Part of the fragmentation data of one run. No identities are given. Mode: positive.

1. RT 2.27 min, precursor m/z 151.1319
```text
90.977, 6%
120.081, 15%
121.085, 10%
132.003, 13%
134.096, 26%
135.104, 100%
136.107, 14%
148.113, 6%
149.096, 6%
151.131, 22%
```

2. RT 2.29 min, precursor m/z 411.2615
```text
116.066, 13%
213.122, 100%
214.122, 21%
258.873, 15%
296.187, 14%
312.185, 14%
336.940, 13%
341.229, 14%
360.261, 13%
376.818, 14%
```

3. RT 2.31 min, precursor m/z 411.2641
```text
138.038, 16%
172.153, 13%
190.027, 13%
213.122, 100%
214.129, 17%
220.099, 15%
251.116, 15%
320.167, 13%
341.234, 14%
367.199, 16%
```

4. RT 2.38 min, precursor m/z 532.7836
```text
127.081, 18%
293.351, 17%
313.183, 19%
336.914, 17%
341.167, 19%
392.209, 18%
405.055, 18%
445.406, 19%
515.242, 19%
532.777, 100%
```

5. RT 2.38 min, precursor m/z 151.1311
```text
91.051, 10%
106.062, 13%
116.929, 7%
118.963, 7%
120.079, 10%
132.005, 14%
134.096, 38%
135.103, 100%
136.106, 12%
151.131, 15%
```

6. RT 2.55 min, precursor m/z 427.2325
```text
171.074, 24%
173.094, 12%
175.119, 16%
211.142, 10%
242.115, 15%
331.210, 11%
335.145, 11%
363.197, 100%
363.700, 11%
425.203, 14%
```

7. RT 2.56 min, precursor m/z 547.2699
```text
127.085, 26%
155.082, 50%
171.073, 37%
268.131, 25%
285.157, 26%
302.145, 33%
471.220, 81%
495.255, 100%
495.746, 30%
509.749, 41%
```

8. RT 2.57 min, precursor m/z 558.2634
```text
127.087, 28%
155.083, 30%
301.945, 18%
445.443, 18%
471.220, 17%
481.723, 18%
493.243, 24%
530.166, 18%
549.765, 20%
558.257, 100%
```

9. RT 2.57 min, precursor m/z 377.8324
```text
100.075, 81%
142.047, 74%
144.089, 77%
240.099, 74%
257.086, 91%
299.219, 74%
301.112, 74%
305.097, 100%
327.141, 87%
333.682, 86%
```

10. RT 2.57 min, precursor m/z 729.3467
```text
155.082, 43%
252.126, 39%
276.158, 39%
373.205, 48%
393.167, 39%
426.200, 57%
461.180, 40%
521.914, 46%
543.282, 100%
596.616, 43%
```

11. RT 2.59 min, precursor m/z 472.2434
```text
127.086, 15%
143.117, 8%
155.082, 6%
170.042, 6%
189.088, 18%
205.082, 7%
215.136, 10%
302.134, 100%
303.135, 26%
443.128, 5%
```

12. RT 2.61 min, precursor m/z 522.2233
```text
120.078, 8%
143.080, 30%
171.075, 24%
205.081, 7%
235.094, 7%
236.986, 7%
318.128, 100%
319.134, 18%
320.135, 7%
522.226, 10%
```

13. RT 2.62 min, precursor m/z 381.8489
```text
110.071, 33%
127.086, 52%
173.094, 39%
271.151, 39%
313.203, 34%
316.127, 37%
360.247, 32%
364.158, 47%
380.140, 42%
381.844, 100%
```

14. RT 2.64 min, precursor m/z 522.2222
```text
212.109, 12%
215.139, 14%
312.175, 14%
318.128, 100%
319.129, 17%
360.042, 14%
376.965, 12%
425.699, 13%
450.523, 12%
522.218, 31%
```

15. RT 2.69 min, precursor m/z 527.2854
```text
143.116, 17%
171.084, 14%
187.106, 21%
266.082, 13%
357.173, 100%
358.173, 14%
384.975, 14%
470.730, 14%
474.724, 16%
524.253, 12%
```

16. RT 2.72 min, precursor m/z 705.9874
```text
166.096, 14%
171.073, 15%
334.930, 15%
403.438, 14%
590.608, 16%
599.097, 16%
603.023, 23%
609.483, 14%
644.012, 100%
705.984, 42%
```

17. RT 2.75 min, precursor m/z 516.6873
```text
303.087, 70%
309.209, 59%
336.125, 57%
350.120, 94%
359.148, 58%
373.130, 66%
392.126, 65%
401.145, 100%
456.176, 76%
491.715, 85%
```

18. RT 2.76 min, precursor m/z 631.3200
```text
162.080, 16%
250.136, 14%
252.104, 15%
270.103, 18%
337.126, 13%
509.095, 16%
628.260, 14%
629.253, 16%
629.302, 18%
631.318, 100%
```

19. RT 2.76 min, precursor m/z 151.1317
```text
107.078, 8%
110.009, 7%
117.073, 8%
118.064, 8%
120.081, 13%
132.001, 12%
134.095, 28%
135.103, 100%
136.106, 29%
151.131, 31%
```

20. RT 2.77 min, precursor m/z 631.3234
```text
187.067, 55%
226.126, 70%
398.195, 52%
439.174, 40%
453.252, 46%
474.245, 40%
498.139, 40%
553.281, 39%
628.260, 100%
629.277, 39%
```

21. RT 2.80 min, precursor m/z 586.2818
```text
311.168, 7%
396.184, 6%
470.795, 7%
475.227, 9%
558.009, 11%
564.183, 6%
566.782, 10%
575.788, 11%
583.255, 9%
586.275, 100%
```

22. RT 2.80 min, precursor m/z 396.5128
```text
112.085, 72%
229.082, 54%
247.086, 100%
251.097, 50%
267.103, 57%
326.104, 50%
332.654, 52%
336.140, 62%
366.669, 55%
381.830, 52%
```

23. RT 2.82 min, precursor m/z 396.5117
```text
229.769, 56%
232.080, 100%
302.106, 47%
317.121, 50%
323.141, 50%
363.130, 47%
390.835, 47%
391.335, 47%
391.843, 47%
392.904, 49%
```

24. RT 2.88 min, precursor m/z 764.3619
```text
143.082, 22%
171.072, 18%
260.124, 61%
261.122, 20%
341.150, 20%
506.727, 16%
677.959, 21%
711.327, 18%
722.959, 16%
764.353, 100%
```

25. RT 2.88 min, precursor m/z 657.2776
```text
157.097, 53%
175.034, 21%
315.166, 27%
332.141, 100%
333.146, 24%
461.193, 22%
485.231, 66%
486.140, 21%
654.337, 21%
655.340, 53%
```

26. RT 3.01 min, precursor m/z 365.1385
```text
136.086, 16%
142.068, 16%
194.084, 17%
212.103, 16%
213.959, 20%
259.056, 15%
322.014, 20%
335.145, 15%
362.238, 16%
365.140, 100%
```

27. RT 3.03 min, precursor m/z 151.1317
```text
102.040, 8%
110.035, 8%
120.079, 14%
122.092, 8%
134.096, 37%
134.119, 8%
135.103, 100%
148.112, 10%
149.057, 9%
151.129, 31%
```

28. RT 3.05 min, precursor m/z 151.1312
```text
92.056, 8%
106.016, 9%
114.864, 9%
120.083, 13%
127.989, 8%
132.003, 11%
133.031, 9%
134.097, 40%
135.104, 100%
151.130, 45%
```

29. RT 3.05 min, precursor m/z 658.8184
```text
300.122, 53%
319.993, 53%
364.097, 56%
458.070, 57%
463.714, 56%
484.732, 93%
577.786, 73%
622.027, 62%
640.827, 100%
651.281, 54%
```

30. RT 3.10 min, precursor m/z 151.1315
```text
111.023, 8%
120.080, 19%
121.084, 9%
128.011, 8%
132.005, 9%
134.097, 37%
135.103, 100%
136.106, 45%
148.106, 9%
151.130, 17%
```

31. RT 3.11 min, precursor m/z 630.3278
```text
129.100, 14%
147.077, 20%
195.114, 9%
240.134, 12%
244.128, 46%
245.138, 24%
381.115, 9%
387.202, 14%
391.209, 17%
630.323, 100%
```

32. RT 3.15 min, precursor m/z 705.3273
```text
143.085, 33%
171.075, 80%
188.105, 35%
260.121, 100%
261.123, 32%
290.150, 66%
446.197, 27%
511.167, 39%
577.253, 50%
644.012, 59%
```

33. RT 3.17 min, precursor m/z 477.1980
```text
231.069, 27%
249.092, 18%
263.144, 20%
355.142, 18%
378.128, 47%
438.211, 17%
469.254, 18%
470.216, 17%
475.257, 19%
477.195, 100%
```

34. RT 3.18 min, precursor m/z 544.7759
```text
120.081, 26%
171.076, 44%
177.100, 23%
244.171, 23%
301.143, 23%
442.724, 100%
443.227, 93%
465.718, 57%
466.722, 37%
544.773, 72%
```

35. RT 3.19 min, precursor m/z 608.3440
```text
127.085, 29%
155.081, 40%
156.082, 18%
183.147, 29%
240.168, 17%
244.132, 22%
252.137, 20%
517.753, 20%
518.228, 17%
608.340, 100%
```

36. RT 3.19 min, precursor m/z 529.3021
```text
127.090, 25%
143.081, 39%
171.076, 46%
270.141, 22%
301.150, 27%
359.191, 100%
440.250, 26%
480.195, 24%
509.242, 24%
529.295, 59%
```

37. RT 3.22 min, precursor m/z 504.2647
```text
155.079, 20%
171.077, 51%
187.107, 66%
244.129, 100%
245.132, 30%
339.165, 17%
343.198, 18%
426.219, 21%
481.245, 21%
504.259, 29%
```

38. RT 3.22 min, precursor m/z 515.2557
```text
155.078, 16%
187.106, 16%
244.131, 15%
392.122, 11%
437.207, 100%
437.710, 59%
438.206, 14%
455.722, 11%
478.717, 14%
515.252, 20%
```

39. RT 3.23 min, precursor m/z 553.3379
```text
147.076, 33%
183.147, 20%
189.086, 19%
198.126, 9%
211.144, 18%
227.099, 10%
244.128, 69%
310.210, 10%
473.740, 10%
553.332, 100%
```

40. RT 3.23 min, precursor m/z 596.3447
```text
127.086, 10%
169.136, 21%
215.138, 16%
240.128, 9%
254.151, 26%
272.162, 21%
314.172, 11%
325.187, 16%
336.206, 8%
596.337, 100%
```

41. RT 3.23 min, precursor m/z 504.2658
```text
127.085, 36%
140.106, 23%
187.107, 100%
214.111, 25%
244.130, 33%
313.187, 25%
343.195, 31%
380.191, 30%
426.212, 39%
427.215, 29%
```

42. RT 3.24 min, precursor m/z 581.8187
```text
171.076, 17%
228.095, 15%
240.163, 13%
247.129, 16%
346.687, 12%
496.759, 100%
497.262, 32%
501.436, 14%
555.279, 26%
581.815, 50%
```

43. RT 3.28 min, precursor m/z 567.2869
```text
143.118, 18%
144.120, 22%
171.073, 19%
198.123, 20%
204.097, 25%
226.121, 28%
301.152, 37%
396.185, 32%
471.222, 100%
493.237, 21%
```

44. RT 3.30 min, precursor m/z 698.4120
```text
143.118, 30%
183.149, 55%
211.141, 56%
212.144, 29%
268.161, 38%
312.191, 100%
318.164, 32%
483.299, 28%
528.303, 43%
698.408, 85%
```

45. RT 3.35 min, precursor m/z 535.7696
```text
188.127, 15%
189.027, 15%
211.146, 22%
434.677, 15%
457.718, 100%
458.221, 28%
458.728, 37%
462.442, 19%
532.736, 16%
535.770, 17%
```

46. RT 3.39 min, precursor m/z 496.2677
```text
155.079, 42%
181.097, 28%
187.107, 81%
217.119, 100%
244.125, 77%
314.169, 60%
339.164, 33%
422.214, 32%
474.209, 50%
493.236, 48%
```

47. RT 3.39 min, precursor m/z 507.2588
```text
312.194, 18%
378.102, 18%
381.193, 14%
418.226, 12%
429.209, 100%
429.715, 59%
485.135, 13%
490.718, 12%
495.209, 17%
507.252, 32%
```

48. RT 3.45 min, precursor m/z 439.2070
```text
102.052, 39%
159.077, 38%
200.144, 44%
304.128, 28%
375.923, 26%
390.087, 29%
400.854, 46%
409.207, 26%
437.234, 81%
439.208, 100%
```

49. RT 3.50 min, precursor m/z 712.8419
```text
171.075, 33%
189.098, 19%
255.894, 17%
302.133, 100%
303.137, 21%
414.186, 16%
415.212, 18%
505.563, 19%
666.767, 18%
712.835, 26%
```

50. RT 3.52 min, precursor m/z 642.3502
```text
115.087, 44%
171.074, 23%
198.122, 22%
226.119, 64%
355.162, 15%
357.178, 20%
472.240, 74%
473.242, 23%
474.222, 15%
642.342, 100%
```

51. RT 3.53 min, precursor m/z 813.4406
```text
183.149, 12%
199.106, 11%
211.150, 11%
217.116, 17%
312.192, 33%
528.296, 16%
529.308, 12%
597.322, 10%
811.362, 14%
813.432, 100%
```

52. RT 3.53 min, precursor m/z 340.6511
```text
105.031, 67%
191.057, 70%
204.094, 72%
229.154, 100%
268.117, 66%
286.079, 66%
291.115, 69%
295.109, 63%
300.763, 66%
308.663, 64%
```

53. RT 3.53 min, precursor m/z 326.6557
```text
127.146, 14%
216.017, 14%
262.923, 17%
285.281, 18%
286.277, 17%
289.133, 17%
296.078, 15%
298.141, 32%
302.130, 15%
326.651, 100%
```

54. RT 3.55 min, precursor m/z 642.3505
```text
171.076, 16%
226.117, 68%
327.167, 11%
355.157, 21%
396.230, 14%
438.219, 13%
472.240, 99%
473.237, 18%
525.266, 23%
642.347, 100%
```

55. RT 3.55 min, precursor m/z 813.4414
```text
183.151, 14%
199.106, 12%
211.141, 26%
217.118, 20%
294.181, 19%
312.189, 22%
318.164, 20%
383.185, 15%
528.299, 22%
813.432, 100%
```

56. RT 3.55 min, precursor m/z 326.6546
```text
99.088, 15%
108.090, 12%
140.040, 12%
184.088, 14%
269.090, 12%
285.273, 26%
298.138, 17%
299.140, 12%
312.659, 14%
326.652, 100%
```

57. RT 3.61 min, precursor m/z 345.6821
```text
283.080, 15%
292.177, 12%
301.086, 14%
319.097, 15%
323.167, 50%
323.665, 42%
329.080, 25%
337.163, 36%
337.663, 17%
345.677, 100%
```

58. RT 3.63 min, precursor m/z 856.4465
```text
247.131, 23%
284.121, 69%
369.225, 28%
397.206, 48%
398.200, 20%
468.278, 27%
643.326, 30%
644.011, 45%
645.023, 17%
856.441, 100%
```

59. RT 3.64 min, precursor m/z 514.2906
```text
159.076, 12%
187.069, 6%
229.154, 100%
230.157, 18%
241.118, 7%
286.141, 7%
328.221, 4%
377.909, 4%
381.181, 4%
472.545, 4%
```

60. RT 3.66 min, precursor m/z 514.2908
```text
159.080, 27%
187.067, 17%
229.154, 100%
230.158, 48%
252.126, 15%
267.080, 15%
417.779, 18%
430.193, 14%
471.162, 15%
490.692, 14%
```

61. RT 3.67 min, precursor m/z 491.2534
```text
152.068, 20%
263.139, 100%
264.143, 25%
269.107, 17%
278.113, 14%
300.108, 14%
314.890, 18%
355.153, 16%
404.667, 14%
410.698, 16%
```

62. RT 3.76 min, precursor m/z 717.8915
```text
143.076, 19%
171.076, 20%
214.128, 14%
270.142, 15%
442.234, 19%
523.256, 16%
573.601, 14%
597.814, 16%
640.831, 14%
717.886, 100%
```

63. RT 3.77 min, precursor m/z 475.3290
```text
229.151, 15%
262.991, 11%
299.099, 12%
314.195, 11%
350.976, 12%
362.084, 15%
363.213, 12%
366.662, 12%
411.235, 12%
475.324, 100%
```

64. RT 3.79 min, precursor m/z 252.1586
```text
120.079, 12%
160.986, 13%
187.165, 12%
194.932, 13%
196.105, 11%
206.029, 12%
212.945, 23%
235.130, 14%
250.180, 17%
252.157, 100%
```

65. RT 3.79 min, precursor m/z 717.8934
```text
144.089, 64%
171.075, 100%
242.148, 70%
268.109, 66%
270.150, 80%
341.183, 74%
370.172, 84%
441.241, 69%
501.873, 65%
597.310, 73%
```

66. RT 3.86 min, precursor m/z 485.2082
```text
148.005, 80%
216.034, 79%
267.126, 93%
271.079, 79%
276.109, 100%
335.127, 83%
377.159, 84%
381.127, 79%
390.996, 86%
477.221, 86%
```

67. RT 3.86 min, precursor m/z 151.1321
```text
103.052, 7%
107.070, 7%
120.076, 9%
132.000, 13%
134.071, 7%
134.096, 40%
135.078, 8%
135.103, 100%
136.104, 10%
151.130, 39%
```

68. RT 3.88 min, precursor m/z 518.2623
```text
213.128, 12%
270.081, 12%
306.103, 33%
307.107, 16%
373.178, 25%
401.179, 14%
419.196, 21%
420.203, 25%
499.002, 14%
518.260, 100%
```

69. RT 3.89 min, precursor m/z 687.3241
```text
171.077, 25%
188.007, 14%
189.089, 17%
226.109, 16%
256.168, 15%
260.125, 100%
261.126, 49%
577.256, 22%
622.031, 16%
623.031, 14%
```

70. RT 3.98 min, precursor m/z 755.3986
```text
127.052, 42%
184.104, 44%
212.102, 100%
229.152, 77%
230.149, 47%
292.126, 42%
426.228, 58%
440.249, 82%
608.786, 44%
675.744, 45%
```

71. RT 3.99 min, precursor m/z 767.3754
```text
155.079, 17%
244.127, 100%
245.130, 27%
487.233, 12%
530.291, 14%
535.528, 15%
622.015, 12%
697.332, 14%
765.827, 11%
767.367, 45%
```

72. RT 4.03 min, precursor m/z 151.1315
```text
104.010, 6%
106.066, 7%
110.006, 5%
124.013, 6%
134.095, 28%
135.104, 100%
135.156, 6%
136.107, 14%
136.928, 9%
151.131, 20%
```

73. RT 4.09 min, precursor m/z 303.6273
```text
139.008, 88%
140.004, 77%
140.052, 88%
177.033, 82%
182.082, 100%
191.173, 78%
207.024, 95%
226.112, 85%
231.062, 97%
257.118, 76%
```

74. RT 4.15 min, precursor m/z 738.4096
```text
183.149, 23%
211.144, 51%
236.110, 19%
264.101, 21%
293.158, 18%
294.159, 21%
349.181, 37%
618.357, 21%
644.010, 44%
738.400, 100%
```

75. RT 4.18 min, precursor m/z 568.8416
```text
197.129, 12%
212.103, 13%
213.092, 14%
226.120, 21%
230.112, 100%
243.141, 15%
356.227, 13%
468.241, 18%
566.372, 12%
568.836, 42%
```

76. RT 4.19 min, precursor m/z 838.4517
```text
216.061, 17%
230.111, 37%
252.136, 16%
337.221, 79%
356.178, 16%
400.211, 16%
629.890, 18%
644.004, 71%
730.667, 19%
838.440, 100%
```

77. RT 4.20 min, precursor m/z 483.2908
```text
215.141, 100%
248.097, 20%
253.066, 17%
354.925, 16%
367.142, 17%
388.753, 17%
403.695, 17%
474.284, 25%
474.788, 36%
483.291, 18%
```

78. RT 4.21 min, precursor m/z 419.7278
```text
127.087, 20%
155.080, 22%
183.148, 27%
213.085, 22%
230.114, 100%
231.118, 18%
245.128, 31%
291.181, 15%
357.163, 16%
365.217, 36%
```

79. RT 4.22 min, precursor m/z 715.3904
```text
126.056, 9%
229.154, 38%
270.140, 14%
318.993, 11%
326.207, 100%
327.207, 12%
350.116, 10%
394.258, 10%
517.237, 9%
680.372, 11%
```

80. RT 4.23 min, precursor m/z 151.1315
```text
94.062, 8%
107.068, 6%
107.085, 7%
110.009, 6%
132.003, 6%
134.097, 63%
135.080, 7%
135.103, 100%
136.105, 20%
151.131, 35%
```

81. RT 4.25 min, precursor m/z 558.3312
```text
202.080, 14%
263.137, 32%
326.214, 16%
329.136, 14%
360.188, 100%
361.197, 20%
441.684, 16%
513.253, 22%
550.713, 15%
558.325, 24%
```

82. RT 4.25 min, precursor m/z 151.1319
```text
107.085, 10%
111.006, 8%
120.079, 14%
128.984, 8%
132.001, 16%
134.096, 28%
135.104, 100%
136.107, 35%
136.935, 8%
151.129, 49%
```

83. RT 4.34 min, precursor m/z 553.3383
```text
141.100, 18%
229.114, 18%
229.157, 41%
326.206, 100%
437.732, 25%
438.235, 41%
442.174, 16%
452.135, 16%
504.731, 16%
541.583, 18%
```

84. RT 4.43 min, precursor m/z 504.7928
```text
197.131, 20%
213.086, 31%
226.119, 15%
230.112, 100%
342.671, 11%
358.025, 13%
368.971, 12%
380.172, 13%
438.265, 13%
449.152, 13%
```

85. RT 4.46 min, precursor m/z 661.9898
```text
134.999, 15%
366.163, 17%
387.138, 16%
400.168, 15%
437.915, 16%
496.023, 15%
514.954, 15%
595.256, 17%
640.992, 23%
659.982, 100%
```

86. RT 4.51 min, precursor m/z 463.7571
```text
120.079, 24%
181.100, 16%
218.134, 18%
245.111, 100%
346.995, 16%
385.131, 16%
390.229, 24%
407.394, 16%
432.464, 16%
456.853, 17%
```

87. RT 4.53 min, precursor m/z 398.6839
```text
131.978, 15%
222.093, 12%
310.128, 13%
326.140, 13%
347.993, 20%
349.137, 14%
365.162, 15%
367.002, 14%
387.702, 16%
398.679, 100%
```

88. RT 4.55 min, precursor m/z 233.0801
```text
105.029, 11%
140.984, 10%
165.997, 13%
170.925, 11%
185.023, 16%
189.017, 11%
191.983, 21%
194.928, 13%
223.088, 15%
233.076, 100%
```

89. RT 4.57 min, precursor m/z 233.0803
```text
101.952, 20%
130.999, 12%
135.984, 14%
157.978, 15%
158.927, 12%
172.955, 14%
192.938, 15%
218.955, 16%
231.114, 12%
233.078, 100%
```

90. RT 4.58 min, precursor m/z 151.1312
```text
103.054, 5%
120.079, 6%
122.095, 5%
132.002, 5%
134.096, 37%
135.104, 100%
136.107, 16%
146.115, 5%
148.116, 5%
151.129, 17%
```

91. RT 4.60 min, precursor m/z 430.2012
```text
134.078, 15%
164.072, 15%
295.194, 16%
307.667, 14%
310.160, 15%
316.141, 18%
374.166, 16%
380.660, 17%
427.179, 17%
430.195, 100%
```

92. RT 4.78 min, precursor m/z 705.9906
```text
207.110, 12%
226.117, 12%
380.152, 13%
404.891, 14%
483.226, 13%
492.886, 13%
644.009, 100%
644.997, 12%
646.017, 15%
647.007, 12%
```

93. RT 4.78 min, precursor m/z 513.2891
```text
120.081, 16%
148.056, 14%
171.149, 29%
199.144, 30%
245.113, 100%
246.116, 21%
342.182, 15%
414.219, 53%
415.221, 13%
455.271, 16%
```

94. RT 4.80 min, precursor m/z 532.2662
```text
102.056, 25%
171.146, 24%
345.692, 28%
396.208, 41%
419.215, 29%
426.700, 24%
472.550, 24%
480.889, 25%
525.263, 38%
532.261, 100%
```

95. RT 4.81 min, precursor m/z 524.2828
```text
171.147, 30%
199.142, 18%
200.146, 8%
227.110, 7%
245.120, 12%
298.092, 6%
425.206, 100%
425.710, 68%
426.209, 21%
508.239, 11%
```

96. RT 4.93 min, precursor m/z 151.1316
```text
115.007, 10%
120.081, 18%
128.018, 7%
132.002, 7%
134.097, 45%
135.103, 100%
136.106, 21%
149.067, 9%
149.118, 7%
151.133, 58%
```

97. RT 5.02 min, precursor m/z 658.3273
```text
116.070, 60%
215.138, 52%
227.107, 100%
312.976, 67%
441.814, 58%
514.264, 64%
537.294, 54%
580.309, 67%
600.794, 73%
641.006, 69%
```

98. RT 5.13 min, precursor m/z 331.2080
```text
109.104, 28%
134.027, 26%
159.933, 27%
185.896, 25%
210.185, 100%
225.129, 35%
236.200, 37%
253.233, 38%
268.168, 56%
314.183, 35%
```

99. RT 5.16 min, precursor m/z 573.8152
```text
169.124, 8%
171.147, 18%
183.120, 8%
199.141, 13%
344.182, 7%
474.742, 100%
475.244, 45%
475.747, 16%
502.966, 8%
573.810, 18%
```

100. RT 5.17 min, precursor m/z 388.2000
```text
171.148, 100%
172.149, 47%
194.917, 54%
199.141, 47%
276.000, 54%
276.043, 50%
337.145, 57%
350.991, 55%
352.658, 65%
360.012, 61%
```

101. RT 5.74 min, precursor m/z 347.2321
```text
126.040, 14%
166.947, 14%
180.889, 14%
198.893, 14%
239.943, 17%
256.000, 16%
274.970, 15%
307.263, 14%
313.170, 17%
347.230, 100%
```

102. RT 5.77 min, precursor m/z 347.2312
```text
147.076, 13%
220.882, 17%
220.968, 16%
231.099, 21%
247.092, 14%
256.986, 20%
260.708, 15%
269.133, 17%
284.919, 15%
347.229, 100%
```

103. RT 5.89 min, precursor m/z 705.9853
```text
86.910, 12%
212.954, 12%
333.385, 14%
453.999, 13%
464.002, 15%
516.930, 17%
579.494, 12%
602.008, 21%
644.016, 100%
645.015, 27%
```

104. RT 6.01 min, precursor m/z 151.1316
```text
107.073, 4%
120.080, 10%
122.094, 5%
123.064, 4%
128.018, 7%
132.004, 7%
134.096, 45%
135.104, 100%
136.107, 10%
151.131, 31%
```

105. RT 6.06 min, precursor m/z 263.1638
```text
120.082, 38%
123.066, 27%
145.027, 40%
174.979, 31%
219.023, 35%
219.043, 37%
220.005, 48%
225.981, 28%
261.127, 51%
263.163, 100%
```

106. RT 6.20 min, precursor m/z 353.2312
```text
121.102, 13%
123.042, 13%
171.011, 12%
217.159, 13%
220.956, 14%
237.993, 14%
253.937, 14%
311.387, 13%
318.120, 14%
353.227, 100%
```

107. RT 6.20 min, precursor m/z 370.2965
```text
123.117, 47%
159.103, 55%
193.979, 47%
212.923, 47%
311.954, 57%
338.001, 56%
343.844, 47%
348.006, 67%
349.001, 100%
358.010, 65%
```

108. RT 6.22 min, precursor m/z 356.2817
```text
194.958, 11%
213.076, 17%
215.030, 10%
248.998, 10%
295.120, 12%
313.096, 11%
313.207, 17%
332.103, 11%
346.210, 12%
356.279, 100%
```

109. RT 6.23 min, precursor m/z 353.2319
```text
123.121, 57%
181.114, 55%
186.029, 56%
207.965, 55%
271.047, 57%
293.229, 56%
295.001, 71%
313.942, 56%
337.153, 60%
351.162, 100%
```

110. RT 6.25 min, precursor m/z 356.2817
```text
194.936, 19%
195.971, 15%
207.959, 16%
215.918, 17%
306.354, 16%
333.156, 17%
338.971, 16%
340.865, 16%
354.230, 20%
356.277, 100%
```

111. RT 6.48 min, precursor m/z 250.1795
```text
132.924, 11%
206.778, 11%
213.050, 12%
214.108, 17%
214.915, 12%
227.939, 15%
236.932, 16%
245.094, 12%
245.939, 12%
250.177, 100%
```

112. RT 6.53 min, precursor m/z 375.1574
```text
249.070, 16%
272.113, 57%
273.125, 24%
287.142, 22%
287.181, 15%
307.100, 16%
332.136, 21%
347.157, 52%
348.167, 22%
375.152, 100%
```

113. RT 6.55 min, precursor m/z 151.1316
```text
107.071, 6%
115.052, 2%
116.925, 2%
120.081, 7%
132.004, 3%
134.096, 23%
135.104, 100%
136.105, 12%
138.015, 2%
151.130, 26%
```

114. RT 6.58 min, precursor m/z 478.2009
```text
198.092, 13%
250.177, 100%
251.183, 18%
303.119, 15%
303.972, 15%
313.209, 13%
333.974, 13%
380.925, 13%
390.898, 14%
447.876, 17%
```

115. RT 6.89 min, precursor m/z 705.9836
```text
184.077, 15%
276.086, 13%
496.099, 14%
565.240, 13%
605.458, 16%
617.382, 14%
629.437, 13%
644.011, 100%
645.015, 21%
685.957, 13%
```

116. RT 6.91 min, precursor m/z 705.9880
```text
441.317, 14%
451.070, 14%
452.085, 13%
478.993, 13%
519.989, 13%
526.074, 14%
546.802, 12%
558.983, 12%
644.012, 100%
645.006, 16%
```

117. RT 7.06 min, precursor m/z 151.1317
```text
120.080, 7%
121.082, 2%
122.098, 6%
123.086, 3%
132.001, 7%
132.082, 3%
134.095, 27%
135.104, 100%
136.105, 9%
151.130, 18%
```

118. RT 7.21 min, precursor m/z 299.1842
```text
129.068, 6%
159.118, 6%
161.128, 6%
212.089, 6%
232.153, 6%
232.887, 6%
257.241, 14%
262.182, 6%
279.223, 6%
299.181, 100%
```

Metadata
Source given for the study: mixed oral bacterial isolates
Acquired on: maXis
Material: biofilm extract
Study: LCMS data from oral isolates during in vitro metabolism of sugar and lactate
